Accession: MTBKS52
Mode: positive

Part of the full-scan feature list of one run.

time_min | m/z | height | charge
4.03 | 112.017 | 2.1e1 | -
4.06 | 1748.306 | 8.0e1 | -
4.08 | 727.228 | 1.0e2 | -
4.08 | 141.959 | 2.9e1 | -
4.08 | 958.142 | 5.5e1 | -
4.09 | 139.021 | 1.2e1 | -
4.10 | 731.067 | 9.2e1 | -
4.11 | 581.166 | 4.4e1 | -
4.12 | 481.088 | 3.8e1 | -
4.13 | 113.968 | 3.0e1 | -
4.16 | 618.073 | 9.2e1 | -
4.17 | 603.124 | 3.9e1 | -
4.17 | 158.006 | 3.0e1 | -
4.17 | 568.406 | 2.6e1 | -
4.20 | 611.164 | 7.7e1 | -
4.20 | 159.105 | 7.3e1 | -
4.24 | 111.025 | 5.5e1 | -
4.24 | 110.026 | 2.2e1 | -
4.25 | 111.975 | 1.3e1 | -
4.26 | 612.151 | 1.4e1 | -
4.28 | 598.679 | 4.1e1 | -
4.29 | 563.215 | 6.5e1 | -
4.29 | 112.019 | 2.4e1 | -
4.30 | 139.036 | 8.1e0 | -
4.30 | 594.145 | 2.3e1 | -
4.33 | 159.974 | 1.5e1 | -
4.34 | 113.968 | 4.6e1 | -
4.35 | 111.024 | 6.4e1 | -
4.36 | 130.971 | 7.6e1 | -
4.37 | 128.955 | 2.5e1 | -
4.38 | 128.960 | 3.0e1 | -
4.39 | 772.214 | 1.6e1 | -
4.40 | 102.029 | 1.4e1 | -
4.42 | 683.056 | 1.0e1 | -
4.43 | 801.212 | 5.4e1 | -
4.44 | 577.146 | 3.5e1 | -
4.46 | 114.976 | 1.1e1 | -
4.49 | 110.022 | 2.8e1 | -
4.50 | 112.020 | 2.4e1 | -
4.50 | 102.025 | 1.9e1 | -
4.50 | 102.097 | 1.1e1 | -
4.51 | 587.128 | 7.1e0 | -
4.52 | 693.169 | 6.7e0 | -
4.52 | 139.023 | 1.3e1 | -
4.53 | 596.185 | 8.2e1 | -
4.53 | 130.966 | 7.7e1 | -
4.55 | 111.023 | 7.6e1 | -
4.55 | 594.173 | 3.5e1 | -
4.55 | 113.969 | 3.3e1 | -
4.55 | 149.957 | 1.2e1 | -
4.55 | 100.514 | 1.1e1 | -
4.56 | 128.955 | 3.3e1 | -
4.56 | 611.154 | 3.2e1 | -
4.57 | 171.999 | 2.3e1 | -
4.57 | 182.984 | 1.8e1 | -
4.57 | 439.121 | 9.1e0 | -
4.57 | 101.042 | 5.1e0 | -
4.60 | 112.014 | 3.1e1 | -
4.60 | 100.509 | 1.1e1 | -
4.62 | 581.137 | 3.4e1 | -
4.63 | 128.958 | 2.7e1 | -
4.63 | 172.141 | 7.1e0 | -
4.63 | 115.965 | 6.1e0 | -
4.63 | 145.925 | 5.1e0 | -
4.70 | 165.058 | 7.1e1 | -
4.74 | 110.022 | 2.4e1 | -
4.74 | 119.058 | 9.1e0 | -
4.74 | 831.232 | 4.2e1 | -
4.74 | 114.971 | 1.1e1 | -
4.74 | 396.056 | 9.1e0 | -
4.75 | 171.996 | 2.3e1 | -
4.76 | 669.239 | 1.0e1 | -
4.77 | 340.089 | 2.1e1 | -
4.78 | 102.023 | 1.5e1 | -
4.82 | 595.169 | 9.0e1 | -
4.82 | 128.951 | 2.3e1 | -
4.87 | 795.159 | 5.5e1 | -
4.88 | 771.857 | 2.3e1 | -
4.90 | 143.963 | 1.3e1 | -
4.92 | 130.972 | 7.5e1 | -
4.92 | 709.159 | 1.0e1 | -
4.94 | 130.000 | 1.1e1 | -
4.94 | 114.971 | 9.5e0 | -
4.95 | 434.073 | 2.1e1 | -
4.96 | 207.069 | 8.4e1 | -
4.96 | 158.004 | 3.3e1 | -
4.96 | 803.207 | 1.5e1 | -
5.00 | 700.207 | 4.4e1 | -
5.00 | 619.195 | 1.3e1 | -
5.01 | 101.047 | 8.6e0 | -
5.01 | 111.021 | 8.8e1 | -
5.01 | 110.026 | 2.2e1 | -
5.02 | 741.187 | 1.9e1 | -
5.03 | 510.253 | 3.4e1 | -
5.04 | 677.120 | 1.0e1 | -
5.05 | 547.171 | 1.9e1 | -
5.05 | 159.964 | 1.8e1 | -
5.06 | 114.978 | 1.1e1 | -
5.07 | 158.008 | 2.8e1 | -
5.07 | 149.955 | 1.1e1 | -
